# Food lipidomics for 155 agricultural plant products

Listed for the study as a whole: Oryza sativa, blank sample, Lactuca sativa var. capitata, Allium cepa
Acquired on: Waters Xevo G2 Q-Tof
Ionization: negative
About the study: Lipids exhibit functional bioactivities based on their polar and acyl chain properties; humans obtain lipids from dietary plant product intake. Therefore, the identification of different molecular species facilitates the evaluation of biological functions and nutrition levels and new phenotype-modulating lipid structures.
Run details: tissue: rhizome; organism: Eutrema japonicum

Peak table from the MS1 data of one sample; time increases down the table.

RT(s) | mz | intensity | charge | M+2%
266 | 755.553 | 2.3e2 | - | -
267 | 979.604 | 4.3e2 | - | -
267 | 1006.622 | 3.2e2 | - | -
267 | 322.719 | 2.6e2 | - | -
267 | 832.567 | 2.0e2 | - | -
267 | 699.496 | 1.2e2 | - | -
267 | 754.540 | 5.1e2 | - | -
267 | 855.590 | 4.1e2 | - | -
267 | 897.576 | 2.9e2 | - | -
267 | 101.936 | 2.6e2 | - | -
267 | 106.040 | 2.3e2 | - | -
267 | 124.054 | 1.7e2 | - | -
268 | 670.455 | 4.3e2 | - | -
268 | 142.883 | 3.8e2 | - | -
268 | 749.587 | 2.9e2 | - | -
268 | 844.562 | 2.5e2 | - | -
268 | 107.026 | 1.6e2 | - | -
268 | 758.611 | 1.6e2 | - | -
268 | 942.551 | 5.2e2 | - | -
268 | 822.540 | 4.0e2 | - | -
268 | 683.472 | 3.6e2 | - | -
268 | 965.546 | 1.8e2 | - | -
268 | 878.512 | 1.2e2 | - | -
269 | 969.502 | 4.7e2 | - | -
269 | 968.504 | 4.5e2 | - | -
269 | 697.481 | 3.7e2 | - | -
269 | 744.572 | 2.3e2 | - | -
270 | 671.468 | 5.9e2 | - | -
270 | 990.529 | 4.7e2 | - | -
270 | 801.544 | 3.9e2 | - | -
270 | 856.602 | 3.0e2 | - | -
270 | 846.559 | 2.7e2 | - | -
270 | 970.530 | 2.2e2 | - | -
270 | 872.562 | 2.1e2 | - | -
270 | 977.653 | 1.8e2 | - | -
270 | 889.539 | 1.8e2 | - | -
270 | 874.498 | 1.6e2 | - | -
270 | 900.629 | 1.5e2 | - | -
270 | 1020.523 | 1.3e2 | - | -
271 | 901.626 | 4.1e2 | - | -
